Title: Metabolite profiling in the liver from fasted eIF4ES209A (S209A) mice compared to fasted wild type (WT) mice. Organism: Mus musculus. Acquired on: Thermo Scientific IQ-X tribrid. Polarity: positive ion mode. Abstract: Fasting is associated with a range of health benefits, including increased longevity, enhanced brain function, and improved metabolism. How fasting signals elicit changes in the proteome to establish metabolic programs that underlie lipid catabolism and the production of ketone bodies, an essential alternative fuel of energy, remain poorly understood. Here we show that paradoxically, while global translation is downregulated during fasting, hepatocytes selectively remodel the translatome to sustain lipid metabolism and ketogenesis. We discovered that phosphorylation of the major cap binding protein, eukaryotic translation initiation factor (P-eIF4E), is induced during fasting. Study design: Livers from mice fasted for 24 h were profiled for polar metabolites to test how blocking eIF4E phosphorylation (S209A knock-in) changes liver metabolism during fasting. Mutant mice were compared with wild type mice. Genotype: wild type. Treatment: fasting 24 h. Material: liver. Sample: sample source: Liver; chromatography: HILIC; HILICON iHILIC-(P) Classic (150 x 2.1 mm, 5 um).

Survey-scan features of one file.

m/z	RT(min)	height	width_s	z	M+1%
246.155	3.21	5.8e4	21	-	-
198.113	3.21	4.8e4	32	-	-
274.111	3.21	4.6e4	24	-	-
187.097	3.21	3.6e4	18	-	-
196.064	3.24	1.0e5	10	-	-
173.067	3.24	9.4e4	10	-	-
150.113	3.26	4.9e5	10	1	6
118.123	3.26	1.1e5	12	-	-
182.056	3.26	6.0e4	18	-	-
218.103	3.26	5.8e4	21	-	-
220.102	3.26	5.0e4	7	-	-
130.061	3.26	3.9e4	19	-	-
144.066	3.29	4.0e5	33	-	-
241.204	3.29	2.6e5	19	2	30
286.104	3.29	6.8e4	13	-	-
340.322	3.29	4.5e4	19	-	-
175.108	3.31	2.8e5	15	1	8
154.061	3.31	1.3e5	15	-	-
247.162	3.31	4.8e4	12	-	-
254.106	3.34	6.1e4	12	-	-
241.093	3.36	8.6e4	9	-	-
331.155	3.36	7.0e4	12	-	-
206.118	3.36	5.3e4	19	-	-
435.215	3.36	4.2e4	10	-	-
332.152	3.39	3.0e5	12	1	14
239.103	3.39	2.7e5	11	-	-
424.141	3.39	2.4e5	27	1	17
210.088	3.39	9.9e4	12	-	-
279.134	3.39	8.2e4	44	-	-
290.160	3.39	6.8e4	24	-	-
187.144	3.39	4.9e4	13	-	-
635.228	3.39	4.6e4	22	-	-
354.134	3.39	4.4e4	7	-	-
308.186	3.39	3.6e4	22	-	-
242.100	3.41	5.6e5	15	1	13
202.108	3.41	3.4e5	24	-	-
284.332	3.41	3.0e5	18	1	23
206.140	3.41	2.6e5	21	1	14
264.144	3.41	2.5e5	18	1	12
100.112	3.41	2.4e5	92	-	-
90.055	3.41	2.1e5	24	-	-
151.062	3.41	1.7e5	13	-	-
604.327	3.41	1.6e5	16	-	-
250.119	3.41	1.2e5	136	-	-
184.097	3.41	1.2e5	21	-	-
246.134	3.41	1.0e5	15	-	-
185.092	3.41	8.9e4	21	-	-
221.116	3.41	8.2e4	21	-	-
356.280	3.41	7.6e4	15	-	-
283.104	3.41	6.6e4	13	-	-
178.090	3.41	6.5e4	11	-	-
338.133	3.41	5.6e4	9	-	-
360.218	3.41	5.6e4	18	-	-
149.023	3.41	5.4e4	98	-	-
183.088	3.41	5.4e4	11	-	-
343.198	3.41	5.0e4	16	-	-
300.181	3.41	4.9e4	19	-	-
258.074	3.41	4.8e4	11	-	-
576.296	3.41	4.5e4	6	-	-
272.151	3.41	4.5e4	15	-	-
274.202	3.41	4.5e4	12	-	-
424.187	3.41	4.4e4	34	-	-
146.118	3.41	4.3e4	9	-	-
125.096	3.41	4.1e4	22	-	-
150.078	3.41	3.7e4	22	-	-
210.113	3.41	3.7e4	16	-	-
165.991	3.41	3.7e4	22	-	-
318.228	3.41	3.6e4	25	-	-
139.050	3.49	9.6e4	15	-	-
123.079	3.49	7.5e4	83	-	-
123.964	3.49	6.3e4	74	-	-
201.123	3.49	5.4e4	9	-	-
214.082	3.49	4.5e4	13	-	-
605.330	3.49	4.2e4	28	-	-
234.077	3.51	5.8e5	22	1	8
230.085	3.51	4.1e5	12	1	16
253.093	3.51	3.5e5	12	1	13
81.045	3.51	3.2e5	66	-	-
231.055	3.51	2.4e5	16	-	-
92.037	3.51	2.4e5	131	-	-
423.184	3.51	2.1e5	31	-	-
202.180	3.51	1.6e5	77	-	-
292.140	3.51	1.5e5	12	-	-
330.204	3.51	1.4e5	13	-	-
194.118	3.51	1.2e5	53	-	-
187.127	3.51	1.2e5	102	-	-
111.092	3.51	1.1e5	10	-	-
320.118	3.51	1.0e5	12	-	-
193.002	3.51	9.8e4	54	-	-
270.316	3.51	8.8e4	13	-	-
220.131	3.51	8.4e4	18	-	-
430.390	3.51	8.3e4	9	-	-
225.135	3.51	6.8e4	27	-	-
418.281	3.51	6.5e4	9	-	-
332.186	3.51	6.4e4	19	-	-
224.128	3.51	5.7e4	98	-	-
193.134	3.51	5.5e4	54	-	-
401.160	3.51	5.3e4	13	-	-
153.041	3.51	4.7e4	9	-	-
314.306	3.51	4.7e4	12	-	-
